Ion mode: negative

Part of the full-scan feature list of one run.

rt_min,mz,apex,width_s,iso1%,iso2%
18.73,130.884,5.4e0,7,-,-
18.73,105.936,3.0e0,4,-,-
18.75,217.860,2.7e1,4,-,-
18.75,173.873,2.3e1,5,-,-
18.75,294.826,6.1e0,3,-,-
18.75,528.713,3.0e0,4,-,-
18.76,206.976,1.7e1,5,-,-
18.76,165.899,5.6e0,6,-,-
18.76,115.918,5.0e0,4,-,-
18.76,652.643,3.0e0,5,-,-
18.76,440.747,2.0e0,6,-,-
18.79,100.931,5.0e0,4,-,-
18.79,129.932,3.0e0,5,-,-
18.80,206.973,2.6e1,6,-,-
18.81,172.868,4.1e0,3,-,-
18.82,173.870,2.4e1,8,-,-
18.82,336.849,1.0e1,6,-,-
18.82,112.983,5.1e0,6,-,-
18.82,117.933,5.1e0,5,-,-
18.83,134.985,1.5e1,13,-,-
18.83,105.939,6.1e0,6,-,-
18.84,160.895,1.3e1,6,-,-
18.85,183.016,1.7e1,4,-,-
18.86,161.896,9.1e0,9,-,-
18.86,152.901,8.1e0,5,-,-
18.86,145.875,3.0e0,4,-,-
18.87,142.943,4.1e0,6,-,-
18.87,307.850,1.2e1,6,-,-
18.87,229.019,6.1e0,3,-,-
18.87,429.796,5.1e0,5,-,-
18.89,146.941,2.4e1,5,-,-
18.90,136.907,4.1e0,3,-,-
18.90,138.014,4.1e0,6,-,-
18.90,143.900,3.0e0,3,-,-
18.91,336.866,5.1e0,5,-,-
18.91,134.861,3.0e0,3,-,-
18.92,118.989,8.1e0,7,-,-
18.92,151.918,4.1e0,5,-,-
18.93,160.889,9.1e0,5,-,-
18.93,206.901,3.5e0,4,-,-
